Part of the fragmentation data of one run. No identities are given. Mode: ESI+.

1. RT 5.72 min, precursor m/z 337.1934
109.0628 5
111.0792 6
119.0490 8
119.0840 5
129.0683 4
137.0581 3
145.0988 3
151.0998 4
157.1001 4
162.0526 5
175.1078 4
206.0792 4
221.1066 100
235.1212 12
337.1907 11

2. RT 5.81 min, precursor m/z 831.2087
109.0255 5
125.0612 6
135.0781 6
145.0224 5
145.0474 6
161.1287 4
191.1450 3
199.1461 7
201.1583 8
245.1584 4
253.2000 2
263.1758 7
282.1321 4
303.0525 4
327.1893 6
355.1156 8
463.0106 4
504.0922 3
545.1583 40
572.1588 8
668.2758 2
831.2050 100

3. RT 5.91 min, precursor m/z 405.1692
101.0581 35
107.0846 36
117.0707 91
119.0496 49
123.0361 59
129.0712 33
133.0646 31
134.0313 46
141.0696 41
145.0641 40
147.0445 55
158.1029 55
161.0944 37
167.0681 28
169.0637 32
196.0751 36
207.0850 100
226.1353 34
231.0486 42
232.0892 31
268.0730 57
345.1641 26

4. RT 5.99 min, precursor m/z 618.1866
106.0712 5
111.0783 6
121.0651 5
131.0860 5
133.0976 5
138.0891 5
143.0309 5
164.0805 5
173.0595 8
175.0357 9
177.0534 5
198.0224 5
203.0513 100
204.0531 33
207.0650 5
208.0675 8
219.0649 15
229.0459 16
230.0501 6
251.1805 5
259.0848 5
410.1095 6

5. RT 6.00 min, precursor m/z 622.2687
109.0650 4
131.0861 12
133.0646 10
137.0618 5
141.0081 6
149.0596 23
159.0423 10
162.0656 6
167.0681 4
175.0348 7
177.0533 100
182.0791 4
210.0709 10
244.0377 6
246.0934 6
254.1753 8
258.0945 8
289.1375 5
321.1268 7
514.2242 5
578.3295 5
604.2764 5

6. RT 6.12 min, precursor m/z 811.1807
156.0101 10
157.0785 12
167.0701 22
181.0518 19
245.0255 13
271.2357 13
322.0506 16
412.2195 16
425.0587 36
435.3255 9
441.0722 100
459.1949 19
485.6502 21
487.3432 28
579.1693 13
597.2341 19
600.6556 24
638.2267 15
647.1232 20
695.0557 16
749.3084 16
811.1881 19

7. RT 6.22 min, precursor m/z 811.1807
105.0695 5
119.0839 5
147.0445 6
167.0682 7
175.0366 11
179.0686 5
179.1056 4
189.0540 100
194.1640 5
207.0649 8
245.0460 5
265.0254 5
279.0249 20
305.1390 4
316.1652 6
330.7007 8
407.0765 4
441.0764 6
467.0663 7
485.1012 4
491.0608 5
647.1376 13

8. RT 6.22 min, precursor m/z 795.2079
129.0320 4
179.0718 5
189.0542 100
202.1346 3
211.0341 20
219.0639 18
229.0459 11
263.0539 7
265.1154 5
379.1288 4
391.0973 9
425.1161 4
437.0828 6
469.1079 4
493.1294 5
539.1352 3
631.1622 10

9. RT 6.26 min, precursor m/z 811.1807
104.0690 47
135.1142 28
149.0953 29
173.0914 20
175.0390 23
189.0541 100
228.1637 15
237.0810 26
259.1321 21
265.0818 43
279.0253 100
304.0507 24
357.1106 34
375.6633 22
407.0767 38
413.9990 23
435.1668 19
438.2228 16
469.2136 19
485.0861 22
493.1601 21
619.1342 26

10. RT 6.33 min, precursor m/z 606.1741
114.0382 22
130.0501 57
131.0426 36
142.0323 48
160.0080 22
162.0215 30
171.0560 22
177.0313 60
181.0598 58
183.0459 29
185.0365 23
211.0740 23
217.0620 41
225.0552 74
240.9940 57
249.0533 55
254.0785 26
267.0646 58
269.0220 30
273.0204 100
279.0456 25
281.0241 38

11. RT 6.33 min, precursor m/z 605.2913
105.0669 47
109.0642 80
111.0786 100
112.0759 46
119.0839 56
123.0819 52
130.0470 54
153.0919 57
156.0747 49
161.0944 89
177.0556 83
216.1113 45
229.0665 48
239.0730 45
269.0818 48
276.0384 45
279.1436 61
353.3045 73
392.1222 54
459.1138 52
499.1124 60
560.1425 76

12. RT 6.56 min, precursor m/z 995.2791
115.0369 6
151.1114 5
189.0533 6
191.0694 8
205.0849 5
215.0680 10
233.0762 12
270.0920 5
273.1475 4
277.1257 5
303.0475 100
319.1474 4
326.1134 8
328.0965 13
337.1061 11
341.1348 12
369.1338 35
413.1317 3
430.1516 5
701.1567 9
841.3489 6
995.2874 4

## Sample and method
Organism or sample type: Oldenlandia diffusa
Instrument: 6545 Q-TOF LC/MS
Study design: Herbal medicine extract of Oldenlandia diffusa (BHSSC) was prepared with 50% ethanol and profiled by LC-Q-TOF in positive ion mode. Five replicate data-dependent acquisition runs are provided with no comparison groups.
Preparation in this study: 50% ethanol extract; LC-Q-TOF (Agilent 6545), positive ion mode, data-dependent acquisition.
Material: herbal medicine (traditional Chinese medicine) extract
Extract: 50% ethanol
Title: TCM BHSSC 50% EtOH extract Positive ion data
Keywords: TCM, 50% EtOH extract
Accession: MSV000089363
